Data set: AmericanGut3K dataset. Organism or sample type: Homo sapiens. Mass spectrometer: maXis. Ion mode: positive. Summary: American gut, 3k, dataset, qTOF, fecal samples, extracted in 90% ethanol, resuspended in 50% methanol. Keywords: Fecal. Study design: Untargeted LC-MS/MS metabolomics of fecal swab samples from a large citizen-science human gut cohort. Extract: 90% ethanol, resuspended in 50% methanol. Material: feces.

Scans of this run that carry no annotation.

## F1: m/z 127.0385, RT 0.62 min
pk 84.9595 100
pk 85.9670 8
pk 102.9688 14
pk 110.0052 6
pk 115.0073 9
pk 116.9712 7
pk 119.9871 6
pk 120.9783 8

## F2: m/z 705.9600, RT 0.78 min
pk 148.9939 6
pk 245.9426 7
pk 260.7964 7
pk 462.8169 7
pk 486.9510 8
pk 487.9149 7
pk 488.2225 7
pk 594.9970 6
pk 602.0164 12
pk 603.0200 11
pk 610.9628 7
pk 622.0392 11
pk 644.0106 100
pk 644.9996 12

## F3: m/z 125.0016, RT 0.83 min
pk 78.9848 6
pk 79.0560 6
pk 84.9584 100
pk 102.9699 16
pk 124.9988 7

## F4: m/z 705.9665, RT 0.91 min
pk 86.9067 9
pk 209.1345 10
pk 254.9243 19
pk 276.8660 11
pk 349.9626 10
pk 369.1046 10
pk 455.9960 9
pk 568.9783 9
pk 602.0266 24
pk 622.0266 13
pk 623.0145 16
pk 643.9278 10
pk 644.0070 100
pk 645.0257 20

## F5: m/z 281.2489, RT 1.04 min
pk 97.0989 100
pk 99.1214 47
pk 111.0803 51
pk 121.0990 46
pk 143.1444 44
pk 153.1185 69
pk 168.9906 39
pk 169.1590 44
pk 172.8671 59
pk 209.8670 54
pk 211.9408 39
pk 214.9202 64
pk 219.2151 42
pk 247.2333 44

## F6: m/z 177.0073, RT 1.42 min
pk 84.9597 100
pk 90.9473 31
pk 91.0552 25
pk 119.0465 62
pk 119.0864 41
pk 131.0010 50
pk 134.8768 24
pk 148.9745 34
pk 158.9617 76
pk 166.9940 51
pk 167.0205 35

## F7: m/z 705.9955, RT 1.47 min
pk 84.0815 8
pk 331.9538 8
pk 495.8605 12
pk 561.4338 12
pk 576.1091 12
pk 602.0126 14
pk 602.0593 10
pk 603.0123 15
pk 622.0302 13
pk 643.9592 9
pk 644.0099 100
pk 645.0212 27
pk 685.9748 8
pk 703.9925 11

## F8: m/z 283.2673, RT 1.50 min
pk 79.0510 11
pk 81.0696 20
pk 83.0488 11
pk 95.0863 11
pk 97.0574 13
pk 102.9693 12
pk 111.0767 9
pk 123.1192 11
pk 152.9274 11
pk 160.9560 11
pk 164.9205 11
pk 208.8864 11
pk 261.0600 13
pk 283.2639 100

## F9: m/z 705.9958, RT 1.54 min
pk 88.1123 14
pk 90.9718 8
pk 245.9341 9
pk 268.9302 9
pk 332.9561 9
pk 467.4357 12
pk 509.9600 12
pk 526.9830 9
pk 582.0037 13
pk 602.0219 25
pk 622.0418 11
pk 644.0131 100
pk 645.0111 26
pk 685.9720 15

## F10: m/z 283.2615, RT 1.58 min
pk 81.0708 11
pk 97.0616 9
pk 133.0882 18
pk 135.1165 12
pk 141.1259 8
pk 163.1375 7
pk 169.0336 12
pk 169.1600 11
pk 171.0143 7
pk 190.9640 7
pk 245.8966 7
pk 247.2331 8
pk 265.8992 8
pk 283.2623 100

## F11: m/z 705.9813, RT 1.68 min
pk 80.9478 7
pk 86.0927 6
pk 154.9429 7
pk 310.8368 10
pk 338.9045 7
pk 352.0476 7
pk 431.2766 7
pk 450.8803 6
pk 602.0146 16
pk 622.0289 7
pk 644.0088 100
pk 645.0181 33
pk 679.9482 9
pk 705.9838 36

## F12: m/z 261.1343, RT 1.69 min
pk 169.9392 6
pk 211.9200 11
pk 243.0783 7
pk 261.1306 100

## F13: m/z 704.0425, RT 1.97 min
pk 204.9714 9
pk 223.8628 8
pk 311.9457 8
pk 332.3870 8
pk 372.3921 7
pk 408.4986 10
pk 418.8477 8
pk 442.9129 8
pk 483.4243 9
pk 545.4995 7
pk 602.0226 21
pk 622.0261 11
pk 644.0084 100
pk 645.0179 9

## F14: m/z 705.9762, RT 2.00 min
pk 83.0584 13
pk 84.0798 8
pk 212.9109 11
pk 250.9739 11
pk 310.0174 9
pk 435.9914 8
pk 484.0939 9
pk 539.9742 9
pk 602.0327 31
pk 622.0350 9
pk 644.0073 100
pk 645.0126 16
pk 648.0509 10
pk 705.9762 82

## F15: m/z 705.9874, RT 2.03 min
pk 350.9648 8
pk 353.9747 10
pk 396.9636 9
pk 427.9272 9
pk 481.2206 11
pk 520.0474 9
pk 559.0640 9
pk 582.0108 16
pk 599.9465 9
pk 602.0186 29
pk 622.0327 12
pk 644.0120 100
pk 645.0051 47
pk 705.9833 52

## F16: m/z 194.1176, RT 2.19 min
pk 85.0657 7
pk 89.0581 12
pk 90.0636 10
pk 133.0848 7
pk 135.0444 37
pk 151.9518 7
pk 154.9384 7
pk 170.9757 6
pk 175.0746 8
pk 178.9906 7
pk 183.0148 6
pk 189.0437 6
pk 190.1452 12
pk 194.1151 100

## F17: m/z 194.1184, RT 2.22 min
pk 82.9447 5
pk 89.0590 7
pk 107.0765 7
pk 128.0529 6
pk 133.0836 17
pk 135.0409 16
pk 148.9698 5
pk 151.1046 8
pk 164.9814 5
pk 170.9712 8
pk 178.1197 5
pk 180.0689 5
pk 181.0823 6
pk 194.1156 100

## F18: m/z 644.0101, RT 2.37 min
pk 283.9080 6
pk 315.9957 4
pk 328.9080 4
pk 349.0544 4
pk 371.0151 5
pk 390.9876 5
pk 460.8560 5
pk 482.1827 6
pk 494.9600 5
pk 522.5640 6
pk 553.0013 4
pk 594.7289 5
pk 641.3668 7
pk 644.0065 100

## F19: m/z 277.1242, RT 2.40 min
pk 121.0294 7
pk 127.0683 6
pk 137.0534 8
pk 175.9789 6
pk 176.9974 8
pk 216.9383 5
pk 231.9341 6
pk 234.9510 12
pk 236.9878 6
pk 243.0350 9
pk 253.1115 7
pk 259.1117 38
pk 265.1354 6
pk 277.1239 100

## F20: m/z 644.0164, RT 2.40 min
pk 253.8827 7
pk 270.9237 7
pk 281.0772 11
pk 283.0925 8
pk 308.1847 9
pk 319.1649 8
pk 363.0981 9
pk 398.8760 7
pk 467.0464 9
pk 472.9347 7
pk 489.0366 11
pk 564.0344 7
pk 598.0388 7
pk 644.0074 100

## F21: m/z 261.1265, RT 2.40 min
pk 87.0444 68
pk 137.0076 71
pk 151.0730 52
pk 152.9842 100
pk 196.9549 68
pk 196.9750 84
pk 200.1144 77
pk 214.9908 77
pk 239.0448 65
pk 240.9106 58
pk 255.0697 84

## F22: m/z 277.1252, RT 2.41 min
pk 91.0581 4
pk 170.9849 3
pk 177.1158 3
pk 183.0670 3
pk 202.9144 3
pk 209.1198 3
pk 214.9971 3
pk 231.9281 5
pk 254.9559 3
pk 255.3124 3
pk 259.1144 31
pk 260.1143 6
pk 271.1084 5
pk 277.1255 100

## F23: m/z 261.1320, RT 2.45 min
pk 90.9776 7
pk 129.0759 7
pk 134.0840 8
pk 191.9695 6
pk 200.0218 10
pk 208.8858 5
pk 257.9104 7
pk 261.1310 100

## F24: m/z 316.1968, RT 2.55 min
pk 87.0443 100
pk 89.0608 17
pk 131.0683 11
pk 133.0831 12
pk 157.0840 10
pk 166.0654 10
pk 175.0968 68
pk 177.1114 9
pk 183.1023 9
pk 184.9454 9
pk 190.0975 9
pk 263.1500 84
pk 264.1570 15
pk 281.1624 12

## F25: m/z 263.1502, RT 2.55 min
pk 87.0442 29
pk 88.0494 9
pk 109.0960 7
pk 131.0715 5
pk 149.0969 5
pk 171.0161 5
pk 178.9414 6
pk 192.0768 6
pk 210.9365 5
pk 216.9900 6
pk 251.0209 6
pk 259.0186 6
pk 261.1301 100

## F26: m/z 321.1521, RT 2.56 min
pk 275.0785 1
pk 277.0923 2
pk 303.1412 33
pk 304.1459 4
pk 319.1355 3
pk 319.2234 2
pk 321.1508 100

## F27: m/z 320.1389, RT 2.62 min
pk 114.1415 5
pk 172.9954 5
pk 173.9858 4
pk 187.8116 6
pk 228.0152 5
pk 244.8708 5
pk 248.9355 5
pk 261.1335 21
pk 262.1327 5
pk 275.1067 18
pk 299.0684 5
pk 303.1422 27
pk 303.2884 4
pk 320.1382 100

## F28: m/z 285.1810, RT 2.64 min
pk 89.0596 100
pk 90.0629 14
pk 91.0682 5
pk 133.0849 82
pk 134.0892 22
pk 177.1113 31
pk 178.1144 9
pk 195.1187 5
pk 196.1271 5
pk 221.1360 4
pk 239.1490 5
pk 240.1516 6
pk 283.1760 35
pk 285.1816 7

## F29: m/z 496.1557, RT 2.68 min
pk 133.0973 10
pk 151.0325 10
pk 177.0186 13
pk 201.0927 10
pk 243.1092 11
pk 254.0504 10
pk 273.0985 9
pk 277.0526 12
pk 376.1993 15
pk 386.8877 11
pk 415.1157 12
pk 415.1815 18
pk 463.8228 12
pk 496.1506 100

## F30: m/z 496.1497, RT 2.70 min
pk 142.9397 13
pk 181.0388 12
pk 185.9857 16
pk 188.9910 17
pk 195.0487 11
pk 233.0520 12
pk 238.9778 12
pk 313.8940 14
pk 326.8794 12
pk 345.7673 14
pk 375.2011 100
pk 385.1386 12
pk 415.1885 16
pk 447.0490 14

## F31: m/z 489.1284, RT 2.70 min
pk 146.0569 9
pk 165.0708 9
pk 207.0494 15
pk 233.0612 10
pk 251.0779 17
pk 277.1000 13
pk 321.1217 14
pk 393.2087 72
pk 394.0174 10
pk 394.2218 25
pk 407.1960 25
pk 409.1769 32
pk 487.1752 11
pk 489.1335 100

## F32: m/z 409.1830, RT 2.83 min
pk 349.1812 5
pk 407.1894 100
pk 409.1840 87

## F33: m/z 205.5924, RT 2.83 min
pk 104.0338 4
pk 126.0435 15
pk 139.0500 29
pk 145.0191 9
pk 148.0580 8
pk 161.0019 4
pk 161.0646 100
pk 163.0257 34
pk 181.0403 8
pk 183.0550 5
pk 183.0780 98
pk 184.0818 8
pk 189.0439 21

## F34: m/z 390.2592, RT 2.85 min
pk 89.0595 34
pk 133.0855 37
pk 177.1114 18
pk 221.1374 5
pk 371.2274 100
pk 372.2306 25
pk 373.2334 5
pk 388.2537 17

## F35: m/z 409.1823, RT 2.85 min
pk 349.1840 9
pk 407.1886 100
pk 409.1856 21

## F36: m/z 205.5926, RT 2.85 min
pk 126.0448 5
pk 137.8672 7
pk 139.0514 17
pk 142.9986 5
pk 145.0192 14
pk 148.0554 11
pk 161.0654 63
pk 162.0690 5
pk 163.0258 30
pk 163.0643 7
pk 177.0422 5
pk 182.0771 7
pk 183.0782 100
pk 189.0429 10

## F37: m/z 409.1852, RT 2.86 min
pk 349.1825 8
pk 407.1885 100
pk 409.1873 17

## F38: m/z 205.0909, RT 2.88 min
pk 124.0792 5
pk 130.0479 5
pk 139.0492 7
pk 145.0180 5
pk 158.9669 5
pk 160.0989 4
pk 161.0631 18
pk 163.0293 4
pk 174.0745 3
pk 177.0402 4
pk 181.0363 3
pk 183.0786 11
pk 200.0395 4
pk 205.0902 100

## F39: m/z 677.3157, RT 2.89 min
pk 155.0880 12
pk 309.0067 15
pk 349.1928 11
pk 370.1074 11
pk 479.6844 16
pk 483.1967 11
pk 512.0519 12
pk 517.0939 13
pk 525.2803 14
pk 533.0337 11
pk 552.0648 15
pk 618.6102 17
pk 657.2732 13
pk 677.3157 100

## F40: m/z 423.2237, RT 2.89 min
pk 97.0647 5
pk 119.0894 4
pk 137.0311 6
pk 203.0543 4
pk 227.1964 4
pk 257.0103 4
pk 277.0621 5
pk 286.1538 6
pk 305.1623 10
pk 328.3434 4
pk 359.0297 7
pk 363.1541 8
pk 421.1697 100
pk 423.2199 87

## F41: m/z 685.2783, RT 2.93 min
pk 89.0593 15
pk 133.0858 20
pk 156.0112 8
pk 177.1127 9
pk 271.0323 9
pk 415.2537 100
pk 416.2560 19

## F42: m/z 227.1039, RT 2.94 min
pk 117.9802 1
pk 139.0529 2
pk 145.0170 2
pk 161.0631 4
pk 163.0241 2
pk 174.0705 1
pk 183.0770 5
pk 189.0401 2
pk 196.0888 1
pk 205.0920 10
pk 207.0533 8
pk 207.0871 1
pk 215.0709 2
pk 227.1035 100

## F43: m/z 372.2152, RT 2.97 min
pk 89.0592 41
pk 133.0870 50
pk 177.0927 5
pk 177.1151 16
pk 205.1134 9
pk 206.1081 5
pk 283.1749 11
pk 309.0331 5
pk 326.0056 5
pk 327.2034 100
pk 328.2096 16
pk 348.9997 8
pk 355.1954 86
pk 356.2040 20

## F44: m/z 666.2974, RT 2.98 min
pk 209.1296 4
pk 250.1571 4
pk 347.1347 4
pk 465.0950 5
pk 556.1423 4
pk 569.2248 6
pk 569.3153 100
pk 570.3165 34
pk 571.3113 12
pk 572.3284 6
pk 583.2909 4

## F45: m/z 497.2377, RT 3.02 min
pk 437.2343 9
pk 495.2415 100
pk 497.2381 23

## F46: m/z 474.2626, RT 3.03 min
pk 89.0596 39
pk 133.0858 41
pk 177.1117 20
pk 221.1392 7
pk 459.2799 100
pk 460.2831 14

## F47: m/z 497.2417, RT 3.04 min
pk 437.2365 9
pk 495.2412 100
pk 497.2367 11

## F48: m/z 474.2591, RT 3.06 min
pk 89.0595 47
pk 103.0391 4
pk 133.0856 41
pk 177.1114 20
pk 221.1372 8
pk 371.2296 5
pk 459.2790 100
pk 460.2823 21

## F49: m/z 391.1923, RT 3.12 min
pk 117.0805 12
pk 149.0158 8
pk 151.0083 8
pk 255.1281 9
pk 259.0648 6
pk 287.0721 10
pk 331.0975 6
pk 340.1747 8
pk 340.6769 7
pk 343.1654 6
pk 349.0995 7
pk 355.0847 7
pk 389.1801 85
pk 391.1912 100

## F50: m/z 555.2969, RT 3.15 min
pk 140.0147 8
pk 249.0688 6
pk 344.9944 5
pk 381.1866 7
pk 413.1683 5
pk 455.1435 5
pk 467.9674 7
pk 485.2962 5
pk 495.2444 17
pk 507.3824 6
pk 509.5267 6
pk 533.0310 6
pk 553.2463 80
pk 555.2968 100

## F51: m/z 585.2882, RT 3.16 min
pk 583.2937 52
pk 585.2883 100

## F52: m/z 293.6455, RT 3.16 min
pk 161.0659 15
pk 163.0268 28
pk 189.0425 27
pk 196.0870 13
pk 205.0924 20
pk 207.0541 22
pk 218.1001 14
pk 227.1076 23
pk 233.0690 30
pk 240.1138 11
pk 249.1178 23
pk 251.0800 39
pk 271.1310 100
pk 277.0955 26

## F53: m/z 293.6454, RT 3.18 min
pk 89.0602 21
pk 144.0776 19
pk 161.0669 48
pk 163.0306 17
pk 183.0781 21
pk 189.0462 23
pk 196.0866 19
pk 207.0542 32
pk 218.1033 21
pk 225.0606 22
pk 233.0710 29
pk 251.0810 45
pk 271.1303 100
pk 277.0954 35

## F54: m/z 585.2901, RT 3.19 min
pk 525.2886 12
pk 583.2928 100
pk 585.2929 21

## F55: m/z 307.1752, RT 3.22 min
pk 89.0606 100
pk 133.0840 34
pk 144.0751 30
pk 166.0919 47
pk 167.0669 10
pk 177.1124 30
pk 178.1198 10
pk 188.1023 25
pk 210.1182 18
pk 221.1340 11
pk 240.0649 9
pk 283.1761 12
pk 305.1540 9
pk 305.2380 11

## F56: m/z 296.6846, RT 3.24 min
pk 80.0541 25
pk 89.0595 100
pk 90.0650 7
pk 102.0685 26
pk 107.0689 6
pk 124.0808 36
pk 133.0852 74
pk 146.0932 9
pk 155.1009 19
pk 164.1049 9
pk 177.1116 32
pk 221.1386 6

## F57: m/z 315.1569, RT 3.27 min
pk 89.0578 8
pk 133.0845 6
pk 144.0773 4
pk 166.0864 4
pk 177.1120 5
pk 188.1048 6
pk 189.0428 4
pk 196.0854 4
pk 207.0527 8
pk 233.0668 5
pk 240.1089 4
pk 251.0805 4
pk 293.1474 4
pk 315.1568 100

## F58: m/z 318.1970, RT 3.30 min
pk 80.0545 21
pk 87.0451 7
pk 89.0596 100
pk 90.0629 6
pk 102.0681 28
pk 111.0724 6
pk 124.0803 21
pk 133.0856 97
pk 134.0882 6
pk 146.0921 12
pk 155.0996 26
pk 177.1126 45
pk 199.1255 9
pk 221.1395 6

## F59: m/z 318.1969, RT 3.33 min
pk 80.0562 19
pk 89.0596 100
pk 90.0640 9
pk 102.0677 23
pk 107.0684 9
pk 111.0718 6
pk 124.0807 33
pk 133.0856 86
pk 134.0877 8
pk 142.0915 7
pk 155.0995 36
pk 164.1051 7
pk 177.1115 46
pk 221.1393 13

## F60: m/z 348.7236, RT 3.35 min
pk 80.0548 6
pk 89.0596 100
pk 102.0677 7
pk 124.0812 7
pk 133.0858 96
pk 144.0776 14
pk 155.0992 21
pk 166.0903 19
pk 177.1128 50
pk 188.1030 15
pk 199.1268 19
pk 221.1381 21
pk 340.2108 19
pk 347.1702 8

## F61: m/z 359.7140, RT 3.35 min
pk 89.0598 100
pk 133.0855 63
pk 134.0886 10
pk 144.0775 38
pk 166.0904 52
pk 177.1124 31
pk 188.1038 55
pk 207.0544 9
pk 210.1158 30
pk 232.1301 28
pk 251.0785 10
pk 337.1696 16
pk 351.2010 40
pk 351.7046 17

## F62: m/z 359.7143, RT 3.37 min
pk 89.0596 100
pk 133.0854 75
pk 144.0778 37
pk 166.0902 49
pk 177.1106 27
pk 188.1026 67
pk 210.1159 29
pk 221.1380 13
pk 232.1293 21
pk 233.0676 9
pk 276.1588 8
pk 337.1682 11
pk 351.2019 54
pk 351.7000 15

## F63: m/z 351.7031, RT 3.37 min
pk 89.0597 100
pk 90.0625 10
pk 133.0856 65
pk 134.0863 7
pk 144.0763 66
pk 166.0907 52
pk 175.0952 10
pk 177.1103 24
pk 188.1046 27
pk 210.1159 19
pk 221.1394 17
pk 265.1628 6
pk 283.1741 4

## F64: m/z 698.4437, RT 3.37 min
pk 89.0594 24
pk 133.0852 22
pk 177.1115 10
pk 679.4122 24
pk 680.4149 6
pk 696.4379 100
pk 698.4438 11

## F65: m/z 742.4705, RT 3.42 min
pk 89.0598 21
pk 133.0857 22
pk 177.1117 9
pk 723.4372 18
pk 724.4484 7
pk 740.4642 100
pk 742.4708 10

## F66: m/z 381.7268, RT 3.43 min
pk 89.0597 100
pk 133.0853 80
pk 144.0772 42
pk 166.0900 63
pk 177.1119 34
pk 188.1045 59
pk 210.1162 37
pk 221.1391 15
pk 232.1321 21
pk 254.1449 12
pk 362.2263 12
pk 362.7213 14
pk 373.2154 84
pk 373.7158 27

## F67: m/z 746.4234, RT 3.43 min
pk 744.4616 2
pk 746.4233 100

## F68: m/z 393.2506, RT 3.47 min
pk 87.0422 9
pk 89.0593 91
pk 102.0673 13
pk 133.0854 100
pk 144.0768 18
pk 155.0972 14
pk 166.0909 28
pk 177.1119 57
pk 188.1020 8
pk 199.1239 18
pk 221.1395 19
pk 243.1519 8
pk 384.2358 11
pk 391.1895 8

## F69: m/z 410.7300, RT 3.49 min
pk 89.0602 100
pk 102.0681 47
pk 103.0370 51
pk 133.0929 43
pk 163.0961 46
pk 166.0934 69
pk 177.1130 56
pk 178.1189 45
pk 219.1364 46
pk 254.1485 61
pk 305.1558 48
pk 382.2212 43
pk 402.2136 84
pk 409.1988 46

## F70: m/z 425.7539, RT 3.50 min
pk 89.0595 100
pk 133.0851 91
pk 144.0788 17
pk 166.0904 46
pk 177.1115 32
pk 188.1038 46
pk 199.1254 9
pk 210.1166 36
pk 232.1304 28
pk 254.1423 31
pk 406.2548 22
pk 417.2431 51
pk 417.7434 16
pk 418.2459 10

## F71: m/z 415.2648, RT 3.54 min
pk 80.0554 12
pk 87.0456 18
pk 89.0596 100
pk 133.0849 78
pk 134.0915 9
pk 146.0938 10
pk 155.0980 15
pk 166.0908 25
pk 168.1037 8
pk 177.1116 61
pk 188.1055 17
pk 199.1246 20
pk 221.1399 33
pk 406.2532 13

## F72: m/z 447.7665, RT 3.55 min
pk 89.0593 93
pk 133.0847 100
pk 144.0749 22
pk 166.0901 19
pk 177.1117 50
pk 188.1035 49
pk 210.1135 22
pk 221.1361 25
pk 232.1297 16
pk 254.1461 21
pk 428.2718 15
pk 436.7746 15
pk 439.2505 45
pk 439.7556 18

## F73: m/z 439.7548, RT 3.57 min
pk 87.0427 18
pk 89.0592 100
pk 133.0849 100
pk 144.0785 30
pk 166.0898 40
pk 177.1112 51
pk 178.1142 12
pk 188.1043 34
pk 199.1257 14
pk 210.1161 22
pk 221.1375 20
pk 232.1327 11
pk 254.1386 10
pk 283.1763 9

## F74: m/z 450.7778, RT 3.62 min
pk 89.0594 92
pk 90.0650 8
pk 102.0665 18
pk 124.0805 19
pk 133.0856 100
pk 134.0876 8
pk 144.0773 6
pk 146.0927 16
pk 155.0977 22
pk 177.1121 45
pk 199.1239 27
pk 221.1402 17
pk 243.1522 10
pk 265.1678 11

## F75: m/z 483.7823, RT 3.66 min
pk 89.0595 100
pk 102.0688 11
pk 133.0855 86
pk 144.0766 22
pk 166.0891 29
pk 175.0970 20
pk 177.1121 68
pk 188.1034 23
pk 199.1248 13
pk 210.1175 33
pk 221.1388 25
pk 232.1291 21
pk 243.1522 13
pk 483.7814 12

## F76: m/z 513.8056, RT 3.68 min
pk 89.0594 100
pk 133.0845 79
pk 166.0886 25
pk 177.1122 38
pk 188.1042 30
pk 210.1167 43
pk 221.1386 27
pk 232.1286 17
pk 254.1434 17
pk 276.1548 15
pk 494.3028 18
pk 505.2941 51
pk 505.7981 38
pk 513.8068 33

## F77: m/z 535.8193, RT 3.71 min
pk 89.0593 71
pk 133.0854 100
pk 144.0768 15
pk 177.1119 44
pk 188.1039 24
pk 210.1168 21
pk 221.1388 20
pk 232.1298 20
pk 254.1436 30
pk 276.1604 14
pk 524.8284 23
pk 527.3102 77
pk 527.8077 29
pk 535.8143 52

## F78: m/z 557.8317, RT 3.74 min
pk 89.0594 94
pk 133.0853 100
pk 166.0918 25
pk 177.1125 34
pk 188.1035 18
pk 210.1178 26
pk 221.1395 20
pk 254.1447 23
pk 546.8395 30
pk 547.3400 22
pk 549.3193 71
pk 549.8244 39
pk 550.3257 19
pk 557.8268 63

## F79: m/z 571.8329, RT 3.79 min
pk 89.0587 81
pk 124.0798 13
pk 133.0852 100
pk 144.0736 14
pk 166.0907 11
pk 177.1128 48
pk 188.1033 31
pk 210.1162 19
pk 221.1379 21
pk 232.1292 16
pk 243.1520 16
pk 254.1435 19
pk 265.1635 17
pk 298.1738 10

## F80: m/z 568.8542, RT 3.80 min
pk 89.0590 100
pk 124.0793 13
pk 133.0858 90
pk 134.0885 14
pk 166.0891 20
pk 177.1125 62
pk 199.1257 18
pk 221.1381 33
pk 232.1284 17
pk 243.1539 13
pk 254.1438 14
pk 560.3405 15
pk 567.2978 22
pk 568.8589 20

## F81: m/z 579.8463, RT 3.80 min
pk 89.0600 77
pk 133.0854 100
pk 134.0889 14
pk 166.0903 27
pk 177.1122 55
pk 188.1030 28
pk 199.1264 18
pk 221.1384 22
pk 568.8549 25
pk 569.3542 35
pk 571.3329 40
pk 571.8315 40
pk 577.3688 22
pk 579.8481 82

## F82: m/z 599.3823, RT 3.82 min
pk 89.0603 53
pk 133.0832 91
pk 166.0882 20
pk 177.1118 65
pk 188.1045 21
pk 210.1139 17
pk 276.1537 38
pk 582.8623 17
pk 590.8683 44
pk 591.3649 39
pk 593.3458 100
pk 593.8429 45
pk 594.3474 20
pk 599.3822 48

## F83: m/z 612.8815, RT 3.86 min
pk 89.0602 93
pk 90.0648 11
pk 133.0856 100
pk 144.0750 11
pk 177.1120 36
pk 208.1464 8
pk 210.1154 17
pk 221.1371 41
pk 232.1300 26
pk 254.1435 13
pk 265.1624 23
pk 353.2090 8
pk 611.3333 25
pk 612.8822 28

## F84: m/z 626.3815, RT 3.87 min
pk 89.0587 20
pk 133.0858 39
pk 177.1112 25
pk 199.1258 11
pk 221.1371 16
pk 243.1504 8
pk 265.1635 8
pk 541.0118 6
pk 615.8588 5
pk 622.0315 8
pk 623.0311 100
pk 623.8729 14
pk 624.0314 32
pk 624.3720 10

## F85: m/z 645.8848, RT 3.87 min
pk 89.0597 63
pk 131.0699 13
pk 133.0856 74
pk 144.0748 11
pk 175.0965 12
pk 177.1122 42
pk 221.1377 10
pk 634.8909 28
pk 635.3940 21
pk 637.3693 29
pk 637.8730 31
pk 643.4081 36
pk 643.9106 36
pk 645.8859 100

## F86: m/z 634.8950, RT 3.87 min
pk 89.0595 100
pk 133.0853 92
pk 144.0749 15
pk 166.0894 26
pk 177.1125 77
pk 188.1037 16
pk 210.1151 16
pk 221.1355 42
pk 232.1270 15
pk 254.1390 18
pk 276.1574 21
pk 626.3729 17
pk 633.3378 40
pk 634.8959 36

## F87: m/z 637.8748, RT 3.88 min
pk 89.0596 92
pk 133.0849 100
pk 134.0869 18
pk 155.0990 14
pk 177.1130 67
pk 221.1384 30
pk 230.1568 12
pk 298.1672 12
pk 634.3377 20
pk 634.8945 21
pk 635.3877 14
pk 635.8953 14
pk 636.3476 14
pk 637.8658 20

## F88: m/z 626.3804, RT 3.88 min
pk 87.0428 4
pk 89.0597 21
pk 124.0801 4
pk 133.0850 39
pk 155.0987 5
pk 177.1117 28
pk 199.1249 7
pk 221.1371 12
pk 243.1508 8
pk 265.1661 6
pk 622.0265 4
pk 623.0318 100
pk 623.8673 6
pk 624.0327 32

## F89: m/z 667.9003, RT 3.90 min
pk 89.0604 23
pk 133.0867 57
pk 144.0767 17
pk 177.1134 16
pk 188.1032 21
pk 221.1393 17
pk 237.0772 16
pk 254.1463 12
pk 656.9072 23
pk 657.9058 17
pk 659.3932 27
pk 665.4237 32
pk 665.9157 23
pk 667.8975 100

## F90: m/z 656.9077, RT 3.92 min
pk 80.0536 18
pk 89.0604 64
pk 133.0854 84
pk 134.0854 16
pk 144.0752 13
pk 146.0930 15
pk 177.1131 100
pk 199.1249 24
pk 221.1397 34
pk 232.1303 17
pk 243.1506 48
pk 265.1617 20
pk 655.3560 21
pk 656.9056 15

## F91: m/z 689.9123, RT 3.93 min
pk 89.0616 53
pk 133.0837 52
pk 134.0928 21
pk 144.0751 30
pk 146.0922 15
pk 166.0902 15
pk 177.1120 26
pk 678.9211 29
pk 681.4026 36
pk 681.9054 24
pk 682.9006 16
pk 687.4305 48
pk 687.9287 37
pk 689.9073 100
